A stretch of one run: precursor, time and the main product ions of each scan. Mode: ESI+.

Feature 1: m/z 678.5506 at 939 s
{"peak_list": [[184.0726, 1.000], [185.0760, 0.447], [186.0771, 0.390], [86.0957, 0.144], [124.9991, 0.073], [187.0803, 0.058], [87.0991, 0.050], [60.0803, 0.036], [127.0034, 0.021]]}

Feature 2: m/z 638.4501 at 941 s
{"peak_list": [[514.4576, 1.000], [146.9803, 0.642], [638.4495, 0.222], [474.4649, 0.061], [280.2620, 0.049], [69.0690, 0.027], [492.4758, 0.026], [252.2309, 0.023], [67.0534, 0.023], [236.2359, 0.022], [81.0691, 0.022], [55.0536, 0.020]]}

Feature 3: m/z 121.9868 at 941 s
{"peak_list": [[57.9344, 1.000], [107.9708, 0.147], [79.0536, 0.067], [59.9400, 0.062], [107.0723, 0.048], [94.0644, 0.038], [53.0382, 0.027], [95.0485, 0.021], [106.0644, 0.020]]}

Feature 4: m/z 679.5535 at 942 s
{"peak_list": [[184.0726, 1.000], [186.0772, 0.586], [185.0759, 0.507], [86.0957, 0.170], [187.0801, 0.167], [87.0990, 0.061], [124.9990, 0.056], [60.0805, 0.030], [88.0336, 0.024], [106.8617, 0.024], [210.9827, 0.023]]}

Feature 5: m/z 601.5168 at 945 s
{"peak_list": [[95.0846, 1.000], [81.0691, 0.969], [601.5188, 0.937], [67.0536, 0.743], [69.0692, 0.531], [109.1002, 0.529], [83.0847, 0.461], [121.1002, 0.325], [97.1003, 0.322], [55.0537, 0.308], [93.0690, 0.294], [135.1159, 0.292], [123.1159, 0.275], [107.0846, 0.218], [57.0693, 0.195], [79.0534, 0.184], [149.1315, 0.162], [263.2364, 0.153], [137.1315, 0.124], [133.1003, 0.118], [265.2520, 0.112], [111.1159, 0.110], [71.0848, 0.109], [163.1472, 0.095], [119.0846, 0.090], [147.1158, 0.083], [91.0534, 0.081], [545.4939, 0.078], [105.0690, 0.077], [151.1472, 0.074], [175.1472, 0.074], [161.1315, 0.064], [111.0795, 0.057], [85.1003, 0.054], [247.2411, 0.054], [527.4827, 0.052]]}

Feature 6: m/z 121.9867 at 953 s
{"peak_list": [[57.9344, 1.000], [107.9708, 0.168], [59.9400, 0.059], [79.0536, 0.055], [107.0722, 0.053], [94.0644, 0.035], [58.9422, 0.023], [53.0383, 0.023]]}

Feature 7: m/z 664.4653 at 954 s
{"peak_list": [[540.4731, 1.000], [146.9810, 0.586], [664.4642, 0.173], [500.4802, 0.056], [280.2627, 0.044], [81.0694, 0.031], [95.0849, 0.028], [60.0509, 0.027], [67.0538, 0.026], [262.2517, 0.026], [69.0695, 0.022], [518.4919, 0.021]]}

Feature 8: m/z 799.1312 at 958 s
{"peak_list": [[184.0726, 1.000], [86.0957, 0.159], [185.0760, 0.157], [124.9991, 0.071], [186.0773, 0.052], [81.0693, 0.036], [67.0537, 0.034], [104.1063, 0.032], [95.0849, 0.031], [198.9672, 0.031], [180.9567, 0.030], [60.0803, 0.029], [120.9653, 0.025], [444.2194, 0.024], [87.0992, 0.023], [69.0693, 0.022], [164.0074, 0.020]]}

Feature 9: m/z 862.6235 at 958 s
{"peak_list": [[264.2676, 1.000], [184.0727, 0.692], [86.0960, 0.125], [282.2780, 0.117], [252.2674, 0.096], [520.5064, 0.077], [124.9993, 0.063], [60.0805, 0.028], [82.0647, 0.028], [502.4960, 0.027], [95.0851, 0.026], [256.2626, 0.025]]}

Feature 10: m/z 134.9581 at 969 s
{"peak_list": [[56.9644, 1.000], [70.9798, 0.928], [88.9901, 0.392], [107.0003, 0.197], [58.9422, 0.090], [79.0536, 0.041], [84.9590, 0.039], [57.9344, 0.038], [74.9747, 0.031], [75.9448, 0.030], [104.9473, 0.029], [121.0156, 0.028], [91.0535, 0.028], [76.9525, 0.027], [93.0691, 0.025], [125.0108, 0.025], [95.0485, 0.024], [103.0057, 0.020]]}

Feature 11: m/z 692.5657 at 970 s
{"peak_list": [[184.0726, 1.000], [185.0759, 0.358], [186.0771, 0.327], [86.0958, 0.140], [124.9991, 0.065], [187.0798, 0.050], [87.0991, 0.041], [60.0803, 0.029]]}

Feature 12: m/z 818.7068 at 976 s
{"peak_list": [[184.0726, 1.000], [185.0759, 0.247], [86.0957, 0.236], [186.0772, 0.156], [124.9990, 0.107], [146.9811, 0.089], [87.0992, 0.045], [57.0694, 0.042], [60.0803, 0.039], [71.0724, 0.036], [71.0850, 0.030]]}

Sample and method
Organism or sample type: Homo sapiens
MS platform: Orbitrap Fusion Lumos
Sample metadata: method: C18 HSS T3, positive mode; material: plasma (NIST SRM 1950); extract: cold ethanol protein precipitation
Data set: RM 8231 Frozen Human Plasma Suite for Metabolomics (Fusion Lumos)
